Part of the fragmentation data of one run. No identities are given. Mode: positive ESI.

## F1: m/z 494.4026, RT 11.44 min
strong (>30%): 283.2613 284.2563
medium (5-30%): 156.1377 252.2310
weak (<5%): 91.9132 190.1252 301.8546 428.8858

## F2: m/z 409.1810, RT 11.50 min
strong (>30%): 116.0523 172.1145
medium (5-30%): 204.0866
weak (<5%): 89.0410 275.7702

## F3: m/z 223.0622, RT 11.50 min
strong (>30%): 223.0627
medium (5-30%): 112.9663 140.9606 158.9722

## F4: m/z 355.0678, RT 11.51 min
strong (>30%): 91.0570 285.0081 355.0672
medium (5-30%): 91.9133 103.0747 114.0728 268.9773 303.0183
weak (<5%): 104.0785

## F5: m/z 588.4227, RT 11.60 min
strong (>30%): 425.2662
medium (5-30%): 395.2573 399.2148 455.2769 511.3372
weak (<5%): 91.9116 109.1005 283.2602 287.1619 343.1515 351.1233 358.1800 369.2058 427.2820

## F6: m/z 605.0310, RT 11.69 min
strong (>30%): 135.0256 302.0107
medium (5-30%): 91.0537 166.9973 167.9928
weak (<5%): 134.0181 197.9487 333.9831

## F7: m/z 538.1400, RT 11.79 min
strong (>30%): 223.0627 225.0419 299.0599
medium (5-30%): 167.0546 227.0212 281.0500 282.2749 283.2814 297.0806 418.9933
weak (<5%): 91.0568 149.0440 283.0282 300.3069 344.9742 359.0266 415.0346 503.1053

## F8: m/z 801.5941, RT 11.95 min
strong (>30%): 219.1735 425.2661 455.2769
medium (5-30%): 226.1795 228.1953 233.1526 279.1946 283.1320 302.2211 311.1268 315.1567 339.1939 343.1530 367.1883 371.2203 395.2559 399.2129 423.2506

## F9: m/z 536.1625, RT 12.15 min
strong (>30%): 299.0599
medium (5-30%): 91.0569 149.0441 167.0548 239.0931 281.0491 283.0294 344.9752 359.0249 415.0349
weak (<5%): 221.0837 223.0620 225.0417 503.1038

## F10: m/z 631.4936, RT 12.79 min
strong (>30%): 418.2481 474.3108 530.3728 586.4358
medium (5-30%): 306.1242 362.1854
weak (<5%): 282.1615

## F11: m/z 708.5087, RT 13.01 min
strong (>30%): 383.1386 439.2013 495.2635 551.3260 607.3884
medium (5-30%): 227.1993 327.0746 663.4495

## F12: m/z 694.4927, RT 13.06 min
strong (>30%): 439.2015 495.2639 551.3249 607.3892 663.4496
medium (5-30%): 327.0761 383.1410
weak (<5%): 90.0433 90.9826 94.9109 247.1417 284.7910

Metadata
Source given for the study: environmental samples
Instrument: Q Exactive
Study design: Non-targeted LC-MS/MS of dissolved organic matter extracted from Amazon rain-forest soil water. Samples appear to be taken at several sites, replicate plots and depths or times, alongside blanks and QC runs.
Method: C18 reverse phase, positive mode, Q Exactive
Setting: Amazon rain-forest soil
Extract: solid phase extraction (PPL), methanol
Material: soil dissolved organic matter
Title: Soil DOM
Tags: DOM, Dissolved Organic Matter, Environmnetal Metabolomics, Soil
